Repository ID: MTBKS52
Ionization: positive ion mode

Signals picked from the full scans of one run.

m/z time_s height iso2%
633.090 318 3.5e1 -
1499.366 318 2.3e1 -
771.229 318 1.7e1 -
793.117 318 1.5e1 -
758.205 319 2.4e1 -
115.968 319 1.6e1 -
469.042 319 1.1e1 -
586.089 319 1.0e1 -
301.073 320 2.4e1 -
507.113 320 1.4e1 -
845.219 321 5.0e1 -
393.187 321 3.0e1 -
139.019 321 8.6e0 -
191.143 321 2.2e1 -
159.968 321 1.0e1 -
169.984 323 2.0e1 -
114.971 323 1.2e1 -
184.986 323 1.5e1 -
520.235 324 4.2e1 -
836.271 324 1.1e1 -
100.509 324 9.1e0 -
112.964 325 1.3e1 -
139.989 326 1.2e1 -
143.964 326 1.1e1 -
171.996 326 1.4e1 -
154.992 327 1.7e1 -
169.980 327 1.6e1 -
139.986 328 9.6e0 -
494.141 328 1.7e1 -
182.985 329 1.1e1 -
143.962 331 1.1e1 -
754.265 331 2.8e1 -
746.216 331 1.1e1 -
241.884 332 1.2e1 -
714.216 332 3.0e1 -
772.218 332 2.1e1 -
711.195 333 2.7e1 -
115.967 333 1.9e1 -
715.202 333 3.2e1 -
171.993 333 1.8e1 -
158.001 334 1.1e1 -
271.194 335 2.1e1 -
111.519 335 9.1e0 -
433.247 335 2.6e1 -
154.994 335 1.7e1 -
159.967 335 1.4e1 -
114.971 337 8.5e0 -
468.236 338 1.0e1 -
100.510 338 9.1e0 -
186.960 339 4.9e1 -
115.963 339 1.6e1 -
117.939 340 9.7e0 -
111.986 340 2.5e1 -
149.953 341 8.6e0 -
169.980 342 1.9e1 -
139.990 342 1.4e1 -
741.201 343 3.7e1 -
711.192 343 2.8e1 -
139.026 343 8.1e0 -
112.960 343 1.5e1 -
579.136 344 3.6e1 -
186.959 345 4.8e1 -
229.147 346 1.9e1 -
110.020 346 1.7e1 -
213.149 346 2.9e1 -
330.074 347 1.9e1 -
171.998 348 1.7e1 -
139.986 348 1.6e1 -
111.986 349 2.8e1 -
159.965 350 1.5e1 -
140.995 350 1.0e1 -
117.963 351 9.1e0 -
227.029 352 2.1e1 -
154.991 352 2.3e1 -
143.958 352 9.1e0 -
237.960 354 4.4e1 -
100.509 354 1.7e1 -
117.958 354 1.0e1 -
515.245 355 1.5e1 -
111.983 357 2.3e1 -
1293.120 358 1.0e1 -
111.518 358 8.1e0 -
115.965 359 1.7e1 -
184.982 359 1.4e1 -
117.934 362 9.1e0 -
171.996 363 2.1e1 -
469.110 363 2.0e1 -
236.942 364 1.0e1 -
631.164 364 9.1e0 -
156.970 364 1.3e1 -
126.958 364 9.1e0 -
169.979 365 2.1e1 -
659.195 365 2.9e1 -
527.162 365 1.3e1 -
139.993 365 1.2e1 -
143.963 365 9.1e0 -
114.971 366 1.4e1 -
115.968 366 1.9e1 -
158.004 366 1.0e1 -
100.510 366 9.1e0 -
